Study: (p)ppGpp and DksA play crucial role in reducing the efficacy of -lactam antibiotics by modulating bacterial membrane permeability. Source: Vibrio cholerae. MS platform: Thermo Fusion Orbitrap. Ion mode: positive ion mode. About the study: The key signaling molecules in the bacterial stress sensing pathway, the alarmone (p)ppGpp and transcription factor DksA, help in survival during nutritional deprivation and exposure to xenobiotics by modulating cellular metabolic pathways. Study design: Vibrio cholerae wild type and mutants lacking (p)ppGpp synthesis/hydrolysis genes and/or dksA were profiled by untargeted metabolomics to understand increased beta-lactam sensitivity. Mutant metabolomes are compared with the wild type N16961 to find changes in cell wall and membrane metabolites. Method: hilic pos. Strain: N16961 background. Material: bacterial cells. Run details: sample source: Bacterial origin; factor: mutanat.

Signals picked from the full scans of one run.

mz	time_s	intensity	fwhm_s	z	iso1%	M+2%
371.1013	1076	1.2e4	181	-	-	-
151.1118	1076	7.7e3	165	-	-	-
484.0763	1076	5.4e3	147	-	-	-
132.0656	1078	8.5e3	285	-	-	-
358.9801	1078	4.5e3	19	-	-	-
111.1169	1080	1.8e4	278	-	-	-
136.0758	1080	8.0e3	250	-	-	-
195.1227	1080	7.8e3	11	-	-	-
611.1849	1080	5.4e3	170	-	-	-
468.5819	1080	5.3e3	66	-	-	-
124.0394	1081	3.8e4	273	-	-	-
217.0496	1081	4.9e3	51	-	-	-
560.6299	1081	4.5e3	28	-	-	-
570.6797	1081	4.4e3	60	-	-	-
219.0176	1085	1.2e4	184	-	-	-
112.0758	1085	6.4e3	200	-	-	-
116.9860	1085	5.5e3	87	-	-	-
288.2534	1085	4.4e3	25	-	-	-
483.0760	1087	1.5e4	298	-	-	-
269.2476	1087	6.9e3	66	-	-	-
274.2459	1087	5.9e3	48	-	-	-
320.8400	1087	5.1e3	16	-	-	-
79.0214	1089	3.6e4	83	-	-	-
170.0964	1089	1.0e4	216	-	-	-
209.1536	1089	6.1e3	220	-	-	-
128.0707	1089	6.1e3	170	-	-	-
217.1071	1090	1.6e4	555	-	-	-
100.0758	1090	1.0e4	184	-	-	-
84.0445	1090	5.0e3	78	-	-	-
195.9770	1090	4.9e3	55	-	-	-
195.1227	1092	8.2e3	12	-	-	-
236.1129	1092	5.5e3	35	-	-	-
362.7144	1092	4.7e3	28	-	-	-
123.0846	1092	4.6e3	60	-	-	-
223.1693	1094	5.5e3	92	-	-	-
162.0761	1094	4.6e3	124	-	-	-
133.0860	1096	1.1e4	138	-	-	-
173.1172	1096	6.1e3	156	-	-	-
467.1406	1096	5.7e3	78	-	-	-
136.0216	1099	2.8e4	397	-	-	-
85.1013	1099	2.4e4	770	-	-	-
218.0336	1099	1.4e4	301	-	-	-
221.1536	1099	8.1e3	190	-	-	-
426.6945	1099	5.2e3	78	-	-	-
225.1850	1099	4.9e3	21	-	-	-
235.1904	1101	4.6e3	32	-	-	-
289.1412	1104	5.6e3	39	-	-	-
380.7070	1104	5.4e3	50	-	-	-
102.0551	1104	5.2e3	103	-	-	-
167.1067	1106	8.2e3	87	-	-	-
177.0547	1106	4.7e3	46	-	-	-
199.1693	1108	6.1e4	151	-	-	-
153.1274	1108	1.8e4	252	-	-	-
234.2428	1108	1.5e4	129	-	-	-
171.1380	1108	1.4e4	243	-	-	-
213.1850	1108	9.6e3	69	-	-	-
73.0649	1108	8.7e3	156	-	-	-
219.1744	1108	7.5e3	193	-	-	-
111.0805	1108	7.5e3	161	-	-	-
334.7903	1108	5.8e3	25	-	-	-
408.7230	1108	4.8e3	73	-	-	-
138.1359	1108	4.5e3	25	-	-	-
200.1281	1110	5.9e3	261	-	-	-
202.0560	1110	5.9e3	60	-	-	-
280.2759	1110	4.7e3	57	-	-	-
408.6262	1110	4.5e3	43	-	-	-
217.2162	1112	7.4e3	137	-	-	-
255.2319	1113	1.2e4	266	-	-	-
183.1016	1113	7.7e3	112	-	-	-
138.9195	1113	6.2e3	190	-	-	-
201.1486	1113	4.6e3	34	-	-	-
215.1642	1115	1.0e4	192	-	-	-
168.1231	1115	4.5e3	119	-	-	-
139.0754	1117	1.2e4	183	-	-	-
156.0768	1117	1.1e4	193	-	-	-
155.1431	1117	7.1e3	177	-	-	-
97.1013	1117	5.2e3	41	-	-	-
84.0445	1117	4.6e3	57	-	-	-
434.7467	1117	4.4e3	16	-	-	-
305.2516	1119	1.8e4	261	-	-	-
158.0812	1119	4.9e3	83	-	-	-
139.0503	1120	9.3e3	401	-	-	-
256.1908	1120	6.2e3	147	-	-	-
174.1125	1122	6.2e3	154	-	-	-
143.0816	1122	4.8e3	50	-	-	-
292.7927	1122	4.5e3	73	-	-	-
158.9965	1124	1.0e4	197	-	-	-
144.0656	1124	5.5e3	37	-	-	-
177.1121	1124	5.3e3	177	-	-	-
185.0921	1124	5.0e3	68	-	-	-
214.0897	1124	4.8e3	59	-	-	-
306.2720	1124	4.4e3	126	-	-	-
239.1490	1124	4.4e3	48	-	-	-
157.0859	1128	5.5e3	96	-	-	-
392.2878	1128	5.1e3	62	-	-	-
253.2163	1129	5.8e3	147	-	-	-
153.0911	1129	5.2e3	101	-	-	-
199.1693	1131	5.6e4	55	-	-	-
195.1228	1131	1.0e4	39	-	-	-
684.5658	1131	5.0e3	18	-	-	-
200.1839	1131	4.4e3	13	-	-	-
104.0707	1133	9.6e3	220	-	-	-
75.0554	1133	7.2e3	48	-	-	-
485.0735	1133	6.1e3	43	-	-	-
98.0602	1133	4.9e3	41	-	-	-
213.1485	1133	4.6e3	82	-	-	-
190.1074	1133	4.4e3	59	-	-	-
107.0704	1135	1.9e4	736	-	-	-
131.0816	1135	1.6e4	172	-	-	-
139.1482	1135	1.2e4	704	-	-	-
127.0754	1135	6.6e3	172	-	-	-
173.0921	1135	4.4e3	12	-	-	-
116.0166	1136	1.2e4	234	-	-	-
203.0811	1136	7.0e3	52	-	-	-
297.2401	1136	5.9e3	16	-	-	-
141.0911	1136	5.7e3	53	-	-	-
274.8266	1136	5.2e3	41	-	-	-
142.0863	1136	4.7e3	13	-	-	-
277.1993	1136	4.4e3	53	-	-	-
123.0554	1138	3.7e4	740	-	-	-
203.2230	1138	3.3e4	275	-	-	-
136.0216	1138	2.7e4	46	-	-	-
448.1171	1138	7.6e3	76	-	-	-
98.9189	1138	5.2e3	46	-	-	-
270.8849	1138	4.8e3	27	-	-	-
168.1231	1138	4.4e3	28	-	-	-
394.3470	1140	6.4e3	245	-	-	-
284.8054	1140	5.3e3	69	-	-	-
410.7204	1140	4.9e3	89	-	-	-
320.8401	1140	4.7e3	52	-	-	-
236.1129	1140	4.6e3	36	-	-	-
170.1288	1140	4.5e3	18	-	-	-
282.2792	1142	4.8e3	44	-	-	-
263.2492	1144	8.1e3	37	-	-	-
170.1176	1144	5.6e3	145	-	-	-
123.1169	1144	4.6e3	21	-	-	-
302.8687	1144	4.5e3	69	-	-	-
176.0926	1145	5.6e3	25	-	-	-
126.0550	1147	6.3e3	204	-	-	-
315.2122	1149	4.8e3	46	-	-	-
163.0390	1149	4.7e3	149	-	-	-
508.6792	1149	4.6e3	28	-	-	-
195.1228	1151	1.0e4	12	-	-	-
87.0442	1152	6.9e3	151	-	-	-
86.0602	1152	6.8e3	181	-	-	-
227.2006	1152	6.7e3	234	-	-	-
97.1013	1152	4.8e3	9	-	-	-
572.6772	1152	4.4e3	20	-	-	-
297.2173	1154	2.5e4	284	1	17	-
185.1172	1156	5.5e3	335	-	-	-
113.0598	1156	5.1e3	133	-	-	-
180.1594	1158	1.2e4	294	-	-	-
272.2221	1158	1.0e4	23	-	-	-
368.7224	1158	4.7e3	30	-	-	-
271.2268	1160	1.2e4	394	-	-	-
538.1626	1160	5.6e3	20	-	-	-
434.7466	1160	4.4e3	20	-	-	-
562.6274	1161	6.8e3	34	-	-	-
315.2531	1161	4.6e3	18	-	-	-
372.8299	1161	4.6e3	50	-	-	-
299.2580	1163	1.6e4	11	-	-	-
375.0794	1163	1.5e4	11	-	-	-
297.2424	1163	1.2e4	12	-	-	-
195.1229	1163	1.1e4	35	-	-	-
318.8427	1163	8.2e3	71	-	-	-
295.2269	1163	7.1e3	11	-	-	-
432.2805	1163	5.4e3	16	-	-	-
294.2913	1163	4.9e3	20	-	-	-
146.0812	1165	8.0e3	270	-	-	-
460.2939	1165	7.6e3	9	-	-	-
440.2677	1165	5.7e3	7	-	-	-
123.0846	1165	5.6e3	16	-	-	-
389.0950	1167	2.9e4	11	-	-	-
373.1211	1167	1.4e4	7	-	-	-
463.0278	1167	1.2e4	9	-	-	-
194.1176	1168	3.9e4	69	-	-	-
403.1107	1168	2.7e4	9	-	-	-
125.0710	1168	7.0e3	78	-	-	-
332.1623	1170	4.1e4	11	1	20	-
136.0618	1170	3.0e4	128	-	-	-
211.1693	1170	5.6e3	129	-	-	-
239.2007	1170	4.4e3	11	-	-	-
166.0863	1172	1.5e4	114	-	-	-
176.0932	1172	9.4e3	34	-	-	-
263.2493	1172	7.8e3	53	-	-	-
484.2542	1174	6.4e4	11	1	24	-
702.5363	1174	5.5e4	9	1	33	-
644.4946	1174	4.7e4	9	1	36	-
746.5627	1174	3.5e4	7	1	38	-
688.5208	1174	2.9e4	7	1	45	-
484.3845	1174	2.4e4	9	-	-	-
732.5470	1174	2.4e4	7	-	-	-
528.4108	1174	2.2e4	9	-	-	-
790.5890	1174	2.1e4	7	-	-	-
616.4634	1174	2.1e4	9	-	-	-
818.3595	1174	2.0e4	7	-	-	-
572.4370	1174	2.0e4	9	-	-	-
660.4892	1174	1.9e4	7	-	-	-
440.3584	1174	1.9e4	9	-	-	-
329.0053	1174	1.8e4	16	-	-	-
194.1540	1174	1.4e4	18	-	-	-
760.5781	1174	1.3e4	9	-	-	-
704.5158	1174	1.2e4	9	-	-	-
314.2690	1174	1.1e4	12	-	-	-
621.3969	1174	1.1e4	5	-	-	-
498.4002	1174	1.1e4	11	-	-	-
542.4266	1174	8.0e3	7	-	-	-
834.6149	1174	7.5e3	7	-	-	-
839.2884	1174	7.3e3	7	-	-	-
310.2013	1174	6.6e3	20	-	-	-
331.0022	1174	6.5e3	14	-	-	-
332.2796	1174	6.2e3	9	-	-	-
584.4734	1176	6.2e4	11	1	31	-
424.3634	1176	5.7e4	9	-	-	-
628.4996	1176	5.3e4	9	1	34	-
432.2382	1176	4.6e4	11	1	24	-
169.1336	1176	4.2e4	23	-	-	-
473.2648	1176	3.7e4	9	1	29	-
590.4265	1176	3.3e4	7	-	-	-
672.5260	1176	3.3e4	9	-	-	-
546.4002	1176	3.3e4	9	1	47	-
634.4527	1176	3.2e4	9	-	-	-
678.4788	1176	2.4e4	9	-	-	-
278.1751	1176	2.0e4	9	-	-	-
327.0082	1176	2.0e4	12	-	-	-
238.1802	1176	1.9e4	12	-	-	-
576.4109	1176	1.9e4	7	-	-	-
503.3347	1176	1.8e4	7	-	-	-
716.5517	1176	1.7e4	9	-	-	-
620.4371	1176	1.6e4	9	-	-	-
288.2534	1176	1.6e4	9	-	-	-
209.1649	1176	1.6e4	11	-	-	-
150.1125	1176	1.6e4	128	-	-	-
664.4635	1176	1.6e4	7	-	-	-
228.1958	1176	1.5e4	11	-	-	-
223.0965	1176	1.5e4	9	-	-	-
591.3870	1176	1.5e4	7	-	-	-
547.3607	1176	1.4e4	9	-	-	-
635.4133	1176	1.3e4	11	-	-	-
330.2640	1176	1.3e4	14	-	-	-
459.3083	1176	1.2e4	7	-	-	-
396.3321	1176	1.2e4	7	-	-	-
776.5732	1176	1.1e4	9	-	-	-
226.1802	1176	1.1e4	55	-	-	-
766.5312	1176	1.1e4	9	-	-	-
577.3713	1176	1.1e4	7	-	-	-
454.3740	1176	1.0e4	7	-	-	-
403.2326	1176	9.7e3	11	-	-	-
212.1645	1176	8.1e3	23	-	-	-
174.0775	1176	5.5e3	16	-	-	-
434.3125	1176	4.7e3	7	-	-	-
402.2121	1176	4.5e3	7	-	-	-
194.1036	1176	4.4e3	12	-	-	-
452.3947	1177	6.0e4	9	1	26	-
293.1748	1177	5.3e4	11	1	16	-
394.3529	1177	5.3e4	9	1	28	-
205.0859	1177	4.6e4	11	1	15	-
502.3740	1177	3.9e4	9	1	23	-
149.0598	1177	3.4e4	9	-	-	-
371.3266	1177	3.4e4	9	-	-	-
408.3684	1177	3.3e4	11	-	-	-
343.1541	1177	3.2e4	11	-	-	-
380.3372	1177	3.1e4	9	-	-	-
307.1904	1177	3.0e4	9	-	-	-
415.2117	1177	2.5e4	11	-	-	-
346.2774	1177	2.4e4	9	-	-	-
208.1696	1177	2.3e4	12	-	-	-
360.1806	1177	2.0e4	9	-	-	-
458.3477	1177	1.8e4	11	-	-	-
210.1853	1177	1.6e4	11	-	-	-
428.3372	1177	1.5e4	11	-	-	-
306.3004	1177	1.4e4	25	-	-	-
316.2847	1177	1.4e4	11	-	-	-
272.2584	1177	1.4e4	12	-	-	-
399.3582	1177	1.3e4	7	-	-	-
320.3160	1177	1.2e4	16	-	-	-
237.1961	1177	1.2e4	14	-	-	-
331.1307	1177	1.1e4	9	-	-	-
294.2064	1177	1.1e4	12	-	-	-
414.3214	1177	1.1e4	7	-	-	-
368.2199	1177	9.2e3	11	-	-	-
561.3766	1177	8.5e3	7	-	-	-
473.3250	1177	7.7e3	7	-	-	-
134.0714	1177	7.6e3	12	-	-	-
466.2931	1177	7.4e3	9	-	-	-
286.2378	1177	6.7e3	142	-	-	-
134.0635	1177	6.4e3	62	-	-	-
129.1023	1177	5.0e3	14	-	-	-
315.1227	1179	3.7e4	11	-	-	-
353.0787	1179	3.7e4	11	-	-	-
332.1493	1179	3.3e4	11	-	-	-
163.0754	1179	2.3e4	9	-	-	-
352.3211	1179	2.2e4	11	-	-	-
381.1100	1179	1.8e4	11	-	-	-
225.1961	1179	1.6e4	16	-	-	-
364.3422	1179	1.5e4	12	-	-	-
318.2065	1179	1.5e4	12	-	-	-
507.2279	1179	1.5e4	9	-	-	-
701.0052	1179	1.3e4	9	-	-	-
458.3842	1179	1.3e4	12	-	-	-
425.3051	1179	1.3e4	9	-	-	-
402.9556	1179	1.2e4	12	-	-	-
88.0217	1179	1.2e4	7	-	-	-
404.9556	1179	1.0e4	14	-	-	-
336.3262	1179	1.0e4	11	-	-	-
148.0250	1179	1.0e4	11	-	-	-
300.2898	1179	1.0e4	11	-	-	-
313.1436	1179	1.0e4	16	-	-	-
298.0575	1179	9.7e3	7	-	-	-
310.3106	1179	8.2e3	21	-	-	-
321.2061	1179	8.0e3	11	-	-	-
530.3689	1179	7.7e3	7	-	-	-
347.3157	1179	5.5e3	39	-	-	-
282.2792	1179	5.2e3	43	-	-	-
384.3473	1181	5.4e4	14	1	26	-
367.2381	1181	5.3e4	9	1	29	-
394.3083	1181	4.8e4	16	1	18	-
251.9811	1181	4.2e4	16	-	-	-
388.3423	1181	3.5e4	18	1	22	-
414.4055	1181	3.0e4	18	1	22	-
125.1074	1181	2.8e4	18	-	-	-
422.3032	1181	2.4e4	18	1	26	-
253.9795	1181	1.8e4	16	-	-	-
362.9741	1181	1.3e4	12	-	-	-
356.3160	1181	1.2e4	11	-	-	-
322.1803	1181	7.9e3	9	-	-	-
416.3737	1181	7.8e3	14	-	-	-
641.4447	1181	6.8e3	18	-	-	-
429.2404	1183	4.1e4	12	1	34	-
409.2716	1183	3.8e4	14	1	21	-
442.4004	1183	2.0e4	14	-	-	-
191.1040	1183	1.3e4	53	-	-	-
311.1642	1183	8.9e3	9	-	-	-
449.3375	1183	8.3e3	14	-	-	-
101.0962	1183	5.4e3	23	-	-	-
136.0758	1183	4.9e3	14	-	-	-
427.3784	1184	1.6e4	25	-	-	-
457.2716	1184	1.0e4	20	-	-	-
235.1230	1184	9.5e3	9	-	-	-
399.3471	1184	6.9e3	20	-	-	-
111.0666	1184	5.5e3	41	-	-	-
334.7903	1184	5.0e3	43	-	-	-
447.3471	1186	1.1e4	18	-	-	-
170.1540	1186	9.2e3	14	-	-	-
98.0714	1186	8.3e3	71	-	-	-
122.0965	1186	6.2e3	16	-	-	-
290.2771	1186	4.6e3	28	-	-	-
353.2224	1188	4.8e4	14	1	22	-
531.4080	1188	3.6e4	20	1	34	-
462.3614	1188	1.6e4	25	1	36	-
569.3638	1188	1.5e4	21	1	32	-
408.7230	1188	8.5e3	28	-	-	-
444.4050	1190	1.5e4	21	-	-	-
111.0918	1190	1.0e4	44	-	-	-
203.0811	1190	8.3e3	55	-	-	-
484.6529	1190	6.8e3	94	-	-	-
292.7979	1190	6.6e3	80	-	-	-
482.6554	1190	5.7e3	11	-	-	-
344.2657	1191	1.8e4	62	-	-	-
364.7331	1191	8.1e3	69	-	-	-
169.0761	1191	7.2e3	18	-	-	-
372.8300	1191	5.9e3	21	-	-	-
221.1384	1191	5.4e3	12	-	-	-
292.7927	1191	5.3e3	55	-	-	-
178.8735	1193	3.8e4	92	-	-	-
483.2907	1193	1.1e4	20	-	-	-
388.7202	1193	6.9e3	71	-	-	-
538.1627	1193	5.4e3	76	-	-	-
362.7144	1193	5.2e3	16	-	-	-
164.1363	1193	4.7e3	16	-	-	-
140.1152	1193	4.4e3	14	-	-	-
237.2326	1195	1.9e4	14	-	-	-
209.2012	1195	1.7e4	12	-	-	-
223.2169	1195	1.6e4	12	-	-	-
708.5119	1195	7.6e3	25	-	-	-
562.6274	1195	6.5e3	82	-	-	-
251.2482	1195	4.8e3	18	-	-	-
139.1231	1197	2.9e4	28	-	-	-
244.7919	1197	1.7e4	98	-	-	-
152.8883	1197	5.8e3	82	-	-	-
160.9014	1199	5.8e4	271	-	-	-
515.4131	1199	4.4e4	21	1	33	-
701.4098	1199	3.0e4	20	1	47	-
288.2898	1199	2.9e4	21	1	19	-
167.1543	1199	2.3e4	21	-	-	-
573.4661	1199	2.1e4	18	1	29	-
537.3950	1199	1.3e4	16	-	-	-
228.8179	1199	1.2e4	98	-	-	-
560.4712	1199	1.0e4	20	-	-	-
368.7224	1199	7.3e3	78	-	-	-
366.7251	1199	5.1e3	64	-	-	-
153.1387	1200	2.0e4	23	-	-	-
274.2741	1200	2.0e4	14	-	-	-
203.0855	1200	7.8e3	55	-	-	-
546.6533	1200	6.9e3	21	-	-	-
352.7619	1200	5.9e3	62	-	-	-
227.1755	1200	5.0e3	20	-	-	-
436.6472	1200	5.0e3	78	-	-	-
442.6550	1200	4.8e3	35	-	-	-
168.8622	1202	1.1e4	108	-	-	-
